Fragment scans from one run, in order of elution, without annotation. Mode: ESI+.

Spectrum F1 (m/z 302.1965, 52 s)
# Mass rel_int
102.0893 0.369
123.1171 0.134
129.1103 0.083
145.0472 0.146
159.1107 0.127
163.1044 0.038
172.0623 0.178
183.1197 0.108
189.0800 0.153
202.1091 0.255
221.0499 0.166
230.9227 0.089
245.0813 0.127
258.2959 0.146
265.0154 0.057
268.0358 0.108
272.9289 0.178
277.9858 0.115
283.2366 0.166
285.0359 0.172
286.1162 0.127
302.1972 1.000

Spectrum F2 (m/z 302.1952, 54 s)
# Mass rel_int
102.0740 0.187
102.0913 0.343
121.1013 0.163
123.1171 0.169
128.1053 0.054
145.0448 0.151
157.0836 0.114
185.1655 0.102
202.1041 0.133
214.1146 0.096
221.0559 0.096
237.1467 0.078
254.1411 0.175
273.0507 0.133
281.1024 0.151
285.0359 0.126
285.9714 0.169
302.1986 1.000

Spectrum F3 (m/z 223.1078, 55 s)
# Mass rel_int
120.0516 0.181
120.0809 0.672
121.0828 0.259
155.9537 0.328
176.0901 0.078
176.1100 0.207
182.9849 0.491
197.0794 0.207
201.1315 0.207
205.0336 0.241
205.1277 0.284
206.0986 0.198
223.1113 1.000

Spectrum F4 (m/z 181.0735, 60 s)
# Mass rel_int
98.9771 0.264
117.0916 0.184
131.9702 0.264
136.9511 0.112
137.0793 0.160
138.0580 0.224
157.9722 0.232
159.9180 0.208
159.9691 0.416
163.0484 0.160
175.9870 0.144
177.9846 0.096
181.0747 1.000

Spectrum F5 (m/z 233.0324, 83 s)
# Mass rel_int
84.9596 0.436
98.9711 0.693
100.9703 0.744
101.0824 0.744
139.0495 0.872
170.0280 0.667
185.0081 0.513
186.9146 0.718
198.0423 1.000
202.9856 0.718
204.0282 0.359
207.0546 0.333
215.0217 0.641
216.0513 0.615
217.1528 0.744
221.1564 0.462

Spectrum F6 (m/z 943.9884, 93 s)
# Mass rel_int
427.9436 0.263
430.3818 0.053
500.7858 0.158
575.2302 0.246
667.0367 0.272
674.4896 0.096
739.8057 0.219
739.8491 0.158
748.8083 0.228
748.9827 0.096
794.3911 0.184
941.8336 0.298
943.9872 1.000

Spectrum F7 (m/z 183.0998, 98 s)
# Mass rel_int
79.0171 0.177
97.9691 0.177
108.9544 0.133
112.9567 0.228
125.9593 0.095
130.9632 0.177
131.9724 0.139
132.9764 0.133
141.0858 0.133
141.9590 0.316
148.9730 0.152
159.9659 0.462
162.0048 0.127
165.0045 0.184
166.9827 0.386
167.1062 0.165
177.9859 0.146
183.0979 1.000

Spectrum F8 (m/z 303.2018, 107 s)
# Mass rel_int
84.0790 0.147
130.0488 0.318
143.1157 0.364
175.0320 0.333
175.1227 0.271
201.0920 0.171
204.1251 0.225
217.1207 0.186
226.1419 0.116
257.0459 0.202
268.1335 0.124
268.1727 0.132
269.0572 0.163
269.1650 0.171
275.2598 0.047
279.1025 0.140
279.8316 0.093
299.0115 0.202
303.2031 1.000

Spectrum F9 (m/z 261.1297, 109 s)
# Mass rel_int
140.0774 0.137
143.1082 0.180
156.0878 0.118
159.0375 0.180
167.0134 0.161
172.0958 0.161
179.0673 0.161
182.9630 0.112
198.1064 0.106
217.0997 0.149
225.1513 0.118
233.0636 0.124
235.0103 0.155
235.0561 0.087
241.7655 0.242
243.0367 0.112
243.9347 0.099
257.1954 0.143
261.1327 1.000

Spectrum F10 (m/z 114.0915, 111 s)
# Mass rel_int
97.0077 0.080
114.0904 1.000

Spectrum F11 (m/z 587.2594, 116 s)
# Mass rel_int
185.0219 0.203
186.0066 0.221
194.0219 0.258
201.0577 0.294
206.0275 0.258
227.0384 0.203
258.0593 0.209
268.0869 0.215
271.9135 0.203
279.0690 0.203
297.1454 0.436
304.1023 0.282
311.1449 0.245
312.0719 0.209
313.1135 1.000
313.1638 0.270
315.1168 0.203
373.1103 0.209
450.1819 0.344
460.1892 0.264
501.1973 0.258
587.2616 0.988

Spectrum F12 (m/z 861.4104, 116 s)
# Mass rel_int
183.0435 0.163
201.0531 0.127
219.0641 0.044
251.0677 0.045
268.0947 0.088
269.0851 0.059
286.1079 0.047
310.1077 0.045
313.1132 0.081
327.1383 0.047
329.1133 0.146
371.1232 0.064
373.1037 0.088
374.1122 0.045
415.1118 0.086
450.1887 0.059
459.1783 0.082
501.1869 0.160
502.1884 0.088
587.2601 1.000
588.2620 0.280
589.2648 0.050

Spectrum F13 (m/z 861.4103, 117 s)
# Mass rel_int
129.0648 0.051
183.0457 0.101
201.0538 0.072
243.0585 0.062
258.0768 0.071
268.0966 0.096
269.0902 0.058
310.1112 0.065
313.1115 0.070
329.1134 0.113
371.1235 0.053
373.1071 0.114
374.1019 0.056
415.1120 0.125
450.6823 0.082
459.1755 0.104
460.1831 0.060
501.1858 0.342
502.1903 0.097
587.2589 1.000
588.2618 0.363
589.2639 0.079

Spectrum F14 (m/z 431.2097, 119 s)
# Mass rel_int
111.0802 0.273
129.0669 0.140
130.0521 0.078
147.0786 0.156
183.0446 0.234
201.0537 0.292
203.0335 0.128
209.0261 0.074
219.0679 0.140
251.0710 0.088
257.1505 1.000
258.1534 0.177
268.0966 0.077
269.0812 0.085
275.1613 0.563
276.1653 0.103
286.1102 0.080
294.1353 0.098
327.1294 0.151
329.1132 0.123
373.1047 0.187
415.1164 0.116

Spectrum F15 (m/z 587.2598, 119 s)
# Mass rel_int
150.0836 0.134
183.0442 0.170
184.0370 0.094
191.0622 0.105
203.0396 0.090
227.0352 0.101
241.1130 0.108
251.0721 0.105
287.1118 0.090
312.1068 0.094
313.1164 1.000
314.1162 0.202
315.1135 0.090
329.1163 0.097
331.1405 0.101
336.1604 0.116
356.0912 0.112
450.1956 0.217
501.1916 0.119
501.2446 0.101
502.1769 0.097
587.2573 0.462

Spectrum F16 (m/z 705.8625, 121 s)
# Mass rel_int
111.0810 0.195
147.0765 0.156
201.0594 0.179
203.0226 0.127
257.1499 0.785
258.1434 0.140
275.1596 1.000
276.1649 0.147
312.0878 0.143
328.0169 0.163
329.1086 0.147
373.1004 0.260
415.1139 0.150
430.3007 0.117
459.1796 0.150
501.1842 0.378
565.8022 0.117
587.2638 0.785
587.3871 0.150
588.2604 0.218
588.2939 0.186
624.4572 0.117

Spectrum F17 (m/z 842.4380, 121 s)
# Mass rel_int
257.1493 0.288
275.1595 0.568
276.1676 0.111
292.0959 0.140
297.1423 1.000
298.1497 0.218
313.1526 0.118
329.1116 0.177
355.1036 0.107
357.0652 0.107
373.0990 0.129
373.1259 0.122
399.1309 0.111
486.2396 0.107
501.1822 0.103
569.0992 0.140
571.2924 0.336
587.2532 0.218
588.2531 0.144
589.2634 0.162
702.8075 0.125
704.0963 0.122

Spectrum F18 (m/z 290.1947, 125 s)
# Mass rel_int
85.0274 0.080
116.0146 0.133
123.0472 0.085
139.0393 0.120
145.0401 0.064
162.0203 0.059
165.0278 0.056
172.0728 0.077
186.1098 0.064
204.1202 0.080
208.0217 0.064
213.1093 0.082
227.0714 0.066
246.0957 0.085
258.0816 0.035
269.9237 0.085
271.0439 0.064
275.1081 0.069
276.0847 0.069
277.0869 0.098
290.1972 1.000

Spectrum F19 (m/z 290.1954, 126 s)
# Mass rel_int
85.0289 0.323
97.0823 0.140
98.0935 0.100
115.0769 0.122
116.0188 0.148
132.1030 0.109
144.0965 0.105
145.0515 0.428
152.0663 0.109
162.0278 0.118
204.1279 0.144
208.1279 0.127
213.1115 0.140
221.0321 0.105
225.0651 0.135
235.0933 0.122
248.8838 0.144
251.0910 0.127
257.0906 0.118
259.0741 0.114
276.0937 0.131
290.1965 1.000

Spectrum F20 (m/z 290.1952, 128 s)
# Mass rel_int
124.9869 0.144
129.1057 0.131
136.0763 0.144
144.0200 0.219
145.0519 0.288
145.0735 0.200
162.0228 0.206
163.9728 0.200
171.1087 0.200
191.0292 0.169
231.1315 0.144
237.1527 0.131
243.0124 0.194
244.1717 0.156
245.0719 0.125
249.1572 0.137
258.0846 0.194
266.9023 0.181
271.1683 0.119
273.0934 0.156
276.0953 0.131
290.1963 1.000

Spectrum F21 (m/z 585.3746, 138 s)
# Mass rel_int
102.0900 0.131
129.1103 0.136
162.0760 0.192
182.0890 0.157
200.1105 0.126
218.1284 0.146
267.1204 0.126
284.1873 0.141
296.1088 0.136
313.1189 0.136
323.1122 0.136
333.1840 0.167
352.1116 0.146
353.1699 0.172
374.9053 0.207
384.3456 0.172
385.2653 0.237
386.2760 0.146
467.3520 0.151
500.8123 0.136
568.8096 0.151
585.3761 1.000

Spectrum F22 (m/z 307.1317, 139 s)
# Mass rel_int
76.0278 0.174
116.0166 0.235
127.0572 0.122
136.0741 0.117
145.0113 0.146
145.0665 0.122
151.0564 0.136
162.0224 0.774
179.0480 0.554
180.0472 0.136
181.0453 0.122
183.0147 0.150
204.1082 0.141
214.0984 0.258
217.0886 0.136
221.8651 0.136
262.1510 0.136
275.0751 0.141
276.0503 0.183
289.0071 0.122
289.1256 0.141
307.1296 1.000

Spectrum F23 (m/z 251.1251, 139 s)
# Mass rel_int
120.0801 0.039
130.0670 0.060
148.1165 0.078
158.9275 0.082
170.0568 0.139
179.1025 0.089
185.0328 0.164
198.9320 0.128
202.1045 0.125
204.1110 0.114
205.0710 0.064
209.9362 0.107
212.0189 0.139
216.9096 0.064
228.9539 0.128
233.1251 0.064
234.9508 0.139
234.9958 0.036
235.1210 0.132
238.0985 0.089
251.1266 1.000

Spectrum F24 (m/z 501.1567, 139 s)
# Mass rel_int
184.0751 0.121
190.9111 0.146
258.0529 0.116
272.1861 0.166
283.1530 0.126
283.1765 0.131
284.1223 0.116
311.1825 0.121
330.3803 0.171
339.1468 0.141
342.1092 0.146
358.0673 0.181
384.7716 0.141
406.5003 0.186
420.8177 0.161
433.8635 0.141
462.3534 0.156
473.9484 0.166
493.1545 0.206
497.2094 0.146
498.5335 0.126
501.1595 1.000

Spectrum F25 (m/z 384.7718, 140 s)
# Mass rel_int
86.0979 0.229
102.0914 0.695
136.0786 0.198
162.0786 0.214
199.1004 0.198
202.1063 0.305
203.1107 0.252
228.0928 0.221
232.1196 0.229
240.1370 0.198
243.1118 0.206
250.0445 0.206
250.9964 0.168
253.1528 0.191
267.1628 0.168
333.6678 0.191
336.2190 0.237
342.0722 0.214
363.1535 0.198
366.1120 0.221
382.8167 0.176
384.7710 1.000

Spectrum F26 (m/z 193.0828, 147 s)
# Mass rel_int
107.0445 0.078
120.0823 0.064
158.9727 0.084
174.9797 0.150
175.0770 0.090
176.9881 0.107
177.0430 0.061
181.0695 0.075
182.0489 0.087
193.0845 1.000

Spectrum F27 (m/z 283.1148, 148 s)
# Mass rel_int
125.0561 0.112
139.0451 0.149
160.0492 0.126
166.1324 0.102
168.0734 0.153
168.1638 0.102
188.0738 0.107
195.0664 0.102
222.1114 0.112
223.0057 0.102
223.1365 0.112
243.0251 0.126
252.1749 0.130
255.0482 0.149
259.0296 0.195
260.9305 0.130
262.1898 0.144
262.9675 0.140
265.1389 0.130
267.1304 0.126
279.0330 0.107
283.1146 1.000

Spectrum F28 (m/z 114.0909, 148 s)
# Mass rel_int
100.9905 0.172
114.0909 1.000

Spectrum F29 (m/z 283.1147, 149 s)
# Mass rel_int
108.0894 0.224
109.1001 0.377
139.0050 0.306
147.0888 0.318
172.0675 0.388
181.0853 0.271
188.0654 0.235
199.0638 0.436
221.1209 0.294
224.7843 0.447
228.8693 0.306
232.0588 0.294
247.1338 0.224
257.0810 0.365
264.0210 0.400
265.0154 0.294
265.1029 0.235
265.1405 0.612
266.0278 0.235
271.0797 0.259
281.1361 0.294
283.1176 1.000

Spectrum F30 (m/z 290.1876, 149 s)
# Mass rel_int
102.0914 0.289
123.1171 0.273
129.0627 0.264
144.0129 0.223
145.0520 0.256
160.0490 0.223
161.0938 0.223
166.0706 0.256
173.1166 0.264
179.0490 0.240
184.1019 0.264
193.1489 0.264
202.1095 1.000
203.1116 0.231
223.8222 0.355
246.1205 0.264
256.1538 0.281
260.1394 0.223
276.1295 0.264
277.0745 0.248
285.1804 0.231
290.1917 0.471

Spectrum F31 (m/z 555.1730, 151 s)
# Mass rel_int
97.0863 0.177
129.1058 0.213
145.0664 0.195
151.0783 0.183
209.0829 0.219
229.0382 0.311
247.0012 0.232
247.0497 0.189
253.1338 0.171
278.1918 0.201
281.1391 0.177
325.6660 0.238
350.1414 0.226
365.1487 0.274
383.1045 1.000
384.1016 0.183
432.1311 0.195
491.2456 0.177
513.2786 0.226
528.7928 0.195
546.2960 0.183
553.3331 0.207

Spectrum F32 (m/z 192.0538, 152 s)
# Mass rel_int
83.0833 1.000
120.0737 0.786
150.0522 0.893
155.0129 0.750
174.9743 0.679

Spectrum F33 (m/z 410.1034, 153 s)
# Mass rel_int
101.0885 0.180
130.0524 0.198
152.0813 0.168
160.0064 0.174
177.0336 0.485
186.1289 0.234
205.0834 0.168
211.0184 0.168
232.0645 0.192
234.0614 0.228
236.0381 0.174
250.8705 0.174
251.0756 0.222
255.8822 0.168
256.0064 0.210
264.0428 0.180
283.1230 0.192
298.1276 0.168
307.0597 0.216
381.1668 0.192
393.0741 0.186
410.1095 1.000

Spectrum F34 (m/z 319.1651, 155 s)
# Mass rel_int
85.0313 0.117
94.0628 0.117
99.0406 0.088
129.0650 0.095
130.0397 0.077
130.0645 0.238
147.0785 0.125
159.0630 0.088
176.0693 0.201
179.0677 0.161
190.0836 0.103
205.1307 0.154
221.1062 0.103
234.0472 0.106
250.0791 0.128
255.0543 0.103
266.1319 0.106
277.1056 0.103
291.0418 0.084
305.9072 0.088
317.1689 0.143
319.1641 1.000

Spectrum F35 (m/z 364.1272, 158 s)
# Mass rel_int
127.0841 0.358
151.1103 0.407
153.1022 0.383
155.0779 0.457
156.0659 0.333
167.0372 0.395
171.0504 0.346
174.0903 0.383
192.0575 0.358
201.0612 0.371
203.0615 1.000
211.0197 0.333
229.0371 0.605
231.0591 0.371
243.0841 0.383
249.0695 0.333
259.0456 0.432
265.0610 0.395
278.1223 0.506
279.1528 0.407
347.1186 0.346
357.1277 0.371

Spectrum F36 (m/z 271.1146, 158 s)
# Mass rel_int
97.1040 0.160
129.1037 0.080
130.0467 0.076
137.0609 0.076
152.0616 0.127
178.0647 0.135
180.0687 0.113
181.0534 0.087
182.0758 0.080
193.0192 0.113
209.1205 0.109
211.0284 0.102
213.1165 0.080
221.0502 0.120
228.1081 0.084
233.0796 0.116
234.9600 0.113
237.2236 0.091
241.0979 0.113
247.0089 0.091
257.8451 0.091
271.1158 1.000

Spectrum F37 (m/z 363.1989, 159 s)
# Mass rel_int
79.9833 0.126
125.0628 0.227
133.1077 0.159
163.0716 0.121
207.1639 0.159
225.0385 0.164
227.1316 0.135
229.0143 0.150
232.0562 0.140
245.1346 0.130
248.1840 0.208
251.9916 0.111
260.1205 0.174
266.1777 0.145
286.0222 0.116
289.1800 0.121
290.1968 0.155
315.2180 0.130
345.1365 0.188
347.6940 0.188
361.2097 0.135
363.2003 1.000

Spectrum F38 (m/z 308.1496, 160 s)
# Mass rel_int
102.0558 0.640
116.0070 0.660
123.0539 0.540
147.0760 0.960
151.0415 0.480
155.0597 0.500
195.0689 0.460
202.1042 0.560
208.1508 0.640
210.9673 0.440
228.0956 0.520
229.0109 0.620
232.0891 0.580
234.1781 0.520
245.1560 0.800
255.1369 0.500
260.0558 0.520
264.1083 0.480
273.9628 0.500
298.0721 0.620
299.1430 0.700
308.1504 1.000

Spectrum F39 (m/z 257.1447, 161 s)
# Mass rel_int
99.0049 0.457
111.0831 0.386
128.1067 0.500
129.0689 0.429
130.0477 1.000
130.0692 0.357
131.0477 0.371
135.0838 0.472
135.1139 0.371
147.0784 0.486
156.0458 0.272
168.1016 0.457
193.0797 0.429
211.0975 0.286
220.0856 0.286
221.0528 0.314
221.0773 0.729
223.0708 0.371
239.1226 0.272
239.1489 0.400
240.1232 0.671
242.7361 0.357

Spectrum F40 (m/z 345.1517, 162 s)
# Mass rel_int
83.0595 0.152
157.0674 0.110
158.1225 0.152
163.0789 0.115
163.1400 0.115
169.1049 0.173
179.0463 0.110
182.9930 0.131
185.1599 0.162
193.0770 0.126
225.0860 0.141
239.1165 0.115
242.0354 0.141
243.1334 0.141
255.1062 0.173
269.0746 0.120
285.1333 0.147
309.1794 0.141
325.0624 0.136
327.1230 0.110
328.9011 0.110
345.1509 1.000

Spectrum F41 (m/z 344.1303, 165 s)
# Mass rel_int
114.9981 0.108
115.0430 0.111
121.0424 0.102
128.0289 0.136
137.0447 0.108
146.0421 0.087
155.0725 0.108
163.0742 0.090
169.0898 0.118
187.0649 0.121
192.0743 0.108
214.0701 0.136
215.1391 0.130
216.0778 0.102
221.0385 0.099
225.0835 0.102
236.0799 1.000
238.0768 0.251
302.0711 0.087
303.1138 0.130
304.0789 0.130
326.1242 0.118

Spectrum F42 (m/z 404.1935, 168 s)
# Mass rel_int
101.0712 0.218
111.0801 0.710
112.0838 0.118
129.0659 1.000
130.0466 0.118
130.0681 0.112
147.0791 0.131
202.0787 0.080
210.0766 0.091
240.1248 0.074
251.1066 0.358
252.0887 0.080
257.1507 0.710
258.1517 0.103
269.1174 0.404
270.1017 0.074
287.1273 0.590
319.1288 0.098
337.1480 0.117
354.1739 0.080
379.1874 0.098
397.1791 0.077

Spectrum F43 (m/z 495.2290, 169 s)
# Mass rel_int
153.0430 0.032
162.1167 0.030
169.0594 0.155
239.0905 0.059
239.1383 0.031
242.1032 0.035
257.0877 0.026
257.1324 0.032
258.1617 0.035
262.1051 0.054
279.0297 0.030
279.1328 1.000
279.3325 0.034
280.1324 0.162
282.0283 0.032
289.1122 0.029
298.1138 0.056
414.7204 0.029
460.1808 0.032
476.3012 0.031
493.2246 0.029
495.2284 0.027

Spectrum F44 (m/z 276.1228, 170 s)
# Mass rel_int
111.0807 1.000
112.0848 0.090
115.9991 0.041
142.0183 0.047
152.0278 0.031
160.0295 0.081
169.0553 0.086
178.0381 0.036
185.0258 0.038
203.0334 0.123
204.0428 0.031
210.0762 0.035
218.1080 0.036
221.0439 0.113
228.0920 0.077
246.1047 0.056
247.1013 0.048
251.1059 0.090
252.0851 0.037
252.1072 0.035
269.1165 0.161
270.0981 0.052

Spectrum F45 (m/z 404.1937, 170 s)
# Mass rel_int
111.0805 0.702
112.0845 0.145
129.0659 1.000
210.0805 0.107
228.0908 0.188
234.0794 0.114
251.1078 0.295
257.1510 0.817
258.1520 0.190
269.1176 0.500
270.0973 0.167
270.1213 0.252
276.1133 0.109
287.1268 0.512
288.1316 0.238
305.1451 0.112
331.0913 0.148
336.1587 0.121
337.1462 0.155
354.1679 0.129
379.1889 0.205
398.1743 0.121

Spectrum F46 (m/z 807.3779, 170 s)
# Mass rel_int
251.1063 0.174
252.1007 0.047
267.1040 0.047
269.1159 0.176
270.0801 0.063
287.1305 0.091
313.1001 0.047
336.1591 0.076
337.1455 0.099
354.1729 0.052
404.2178 0.047
423.1638 0.085
441.1758 0.045
446.2308 0.100
447.2336 0.044
463.2666 0.069
507.2484 0.132
508.2552 0.063
551.2389 1.000
552.2417 0.252
553.2391 0.092
554.2382 0.049

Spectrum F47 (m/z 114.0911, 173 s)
# Mass rel_int
96.0842 0.168
99.4731 0.084
114.0930 1.000

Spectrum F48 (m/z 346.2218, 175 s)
# Mass rel_int
85.0305 0.117
99.0783 0.089
130.0739 0.097
144.1012 0.086
159.0756 0.070
167.1067 0.073
170.1166 0.081
197.0349 0.073
209.1521 0.073
217.0651 0.084
221.0589 0.073
227.0624 0.073
232.1234 0.157
233.1190 0.094
241.0421 0.076
263.0863 0.073
269.1401 0.245
315.0764 0.078
316.1626 0.073
319.0997 0.076
328.1326 0.081
346.2227 1.000

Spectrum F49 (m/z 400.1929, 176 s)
# Mass rel_int
147.0641 0.131
181.0426 0.145
185.1113 0.122
202.0761 0.140
205.0453 0.131
217.9021 0.112
221.9629 0.140
239.0907 0.262
240.0867 0.126
253.1339 0.126
309.0397 0.122
314.1721 0.135
321.1002 0.150
330.1523 0.131
330.1776 0.164
368.8800 0.122
369.9709 0.126
371.0327 0.182
374.1078 0.164
389.1787 0.145
398.2155 0.135
400.1949 1.000

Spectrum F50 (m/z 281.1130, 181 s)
# Mass rel_int
76.0208 0.193
107.0712 0.175
113.0638 0.157
153.0232 0.217
156.0782 0.169
162.0231 0.151
171.1024 0.157
188.1092 0.163
189.1123 0.217
192.1484 0.187
211.9724 0.163
219.0614 0.169
227.0601 0.367
227.1320 0.175
228.0583 0.211
237.0948 0.187
245.1063 0.175
245.1378 1.000
246.1112 0.163
246.1425 0.157
246.8898 0.175
263.1676 0.199

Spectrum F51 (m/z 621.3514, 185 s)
# Mass rel_int
130.0484 0.063
137.1328 0.107
145.0618 0.063
155.1444 0.084
156.1482 0.071
162.0241 0.124
163.0259 0.088
179.0482 0.124
187.0784 0.071
246.0741 0.065
298.1485 0.071
316.1606 0.084
333.1873 0.076
334.1678 0.170
336.1668 0.069
351.1518 0.086
351.1975 1.000
352.1966 0.210
353.1956 0.099
393.2007 0.071
461.2156 0.069
529.7466 0.101

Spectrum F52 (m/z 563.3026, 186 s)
# Mass rel_int
176.1116 0.040
192.0466 0.052
205.0370 0.043
205.1996 0.041
245.0724 0.052
247.0748 0.045
255.1248 0.041
265.1230 0.040
272.1667 0.043
276.1217 0.102
289.1158 0.040
293.1472 1.000
294.1476 0.202
297.1143 0.044
321.0934 0.045
334.1632 0.041
335.1141 0.041
346.1438 0.044
395.1223 0.045
411.1838 0.041
551.8688 0.051
560.2862 0.044

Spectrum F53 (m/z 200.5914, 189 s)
# Mass rel_int
97.0921 0.462
122.1071 0.385
124.9423 0.244
142.0147 0.397
148.0922 0.154
152.0540 0.462
165.8294 0.436
167.0781 0.231
168.0784 0.410
169.0221 0.256
170.0954 0.334
171.0724 0.436
171.0992 0.449
180.0779 0.475
182.0433 0.269
185.0218 0.410
189.0526 0.539
189.0839 1.000
190.0835 0.308

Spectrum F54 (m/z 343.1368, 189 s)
# Mass rel_int
163.0993 0.270
166.1193 0.252
188.0463 0.216
191.1035 0.198
212.1347 0.198
213.0406 0.207
240.0937 0.216
248.0958 0.306
250.0948 0.297
261.9187 0.252
276.0898 0.297
283.1313 0.234
285.1079 0.261
289.1389 0.243
295.2219 0.216
303.2067 0.243
307.0436 0.207
322.1535 0.351
324.1009 0.261
325.0229 0.279
328.1612 0.225
343.1363 1.000

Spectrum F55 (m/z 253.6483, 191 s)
# Mass rel_int
85.0314 0.622
87.0468 0.489
95.0836 0.867
118.0139 0.644
125.0450 0.333
144.0132 0.355
144.0992 0.689
162.0246 0.800
163.0488 0.889
164.0372 0.644
185.1495 0.511
186.0285 0.689
186.1399 0.422
201.0953 0.489
230.1249 0.422
230.1460 0.511
234.9525 1.000
235.1243 0.489
235.1763 0.333
236.1423 0.400
237.1318 0.445
241.0672 0.378

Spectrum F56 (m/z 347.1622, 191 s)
# Mass rel_int
102.0902 0.188
121.1081 0.188
123.1138 0.420
124.1204 0.188
133.0998 0.182
145.0619 0.159
162.0223 0.665
169.1276 0.403
179.0254 0.176
179.0503 1.000
185.1577 0.227
193.1355 0.227
231.1350 0.188
283.1348 0.159
290.8556 0.159
291.1953 0.176
313.1321 0.170
314.1196 0.153
330.1400 0.182
330.2070 0.182
337.2173 0.182
347.1624 0.551

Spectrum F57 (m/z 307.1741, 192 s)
# Mass rel_int
87.0486 0.074
89.0575 0.065
110.0718 0.061
113.0617 1.000
114.0476 0.046
114.0625 0.139
119.0872 0.065
121.0402 0.099
133.0871 0.069
139.0523 0.080
145.1026 0.063
159.0934 0.074
197.0660 0.065
202.9521 0.078
239.0924 0.044
269.0056 0.063
279.0433 0.059
291.1331 0.413
291.2021 0.051
292.1354 0.046
305.1176 0.059
305.1524 0.051

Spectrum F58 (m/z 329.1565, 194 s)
# Mass rel_int
107.0877 0.242
112.9887 0.217
145.0424 0.325
177.0111 0.283
180.0582 0.225
195.0357 0.250
215.0569 0.258
224.0148 0.233
231.0044 0.208
235.1209 0.233
248.9530 0.292
257.1099 0.300
277.1531 0.225
281.0523 0.325
281.1759 0.192
286.1297 0.217
291.1948 0.225
310.1223 0.283
311.1226 0.208
317.0483 0.250
327.1794 0.217
329.1602 1.000

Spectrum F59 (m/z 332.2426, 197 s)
# Mass rel_int
107.0815 0.341
169.1335 0.317
173.1219 0.317
174.0822 0.390
179.1797 0.390
181.0475 0.415
234.9957 0.354
248.0928 0.366
251.0816 0.293
255.1784 0.317
258.0111 0.317
258.8947 0.305
278.8199 0.512
295.1501 0.293
299.1839 0.378
309.1901 0.317
313.1527 0.341
316.1507 0.305
330.1304 0.293
330.2172 0.415
330.6625 0.341
332.2426 1.000

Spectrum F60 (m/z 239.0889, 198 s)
# Mass rel_int
109.0692 0.113
116.0706 0.124
135.1096 0.088
138.9913 0.109
161.1321 0.113
168.0737 0.139
183.0285 0.117
214.9990 0.120
222.1444 0.088
239.0903 1.000

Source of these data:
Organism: Homo sapiens
Acquired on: maXis
Study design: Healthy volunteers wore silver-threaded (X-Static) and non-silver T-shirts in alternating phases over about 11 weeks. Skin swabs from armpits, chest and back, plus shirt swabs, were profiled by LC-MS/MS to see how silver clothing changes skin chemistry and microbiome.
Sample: clinical group: healthy; method: reverse phase C18, positive ESI, Maxis Impact II; material: skin swab, armpit; time: Week 7
Title: Lululemon clothes study
Tags: clothes, beauty
MassIVE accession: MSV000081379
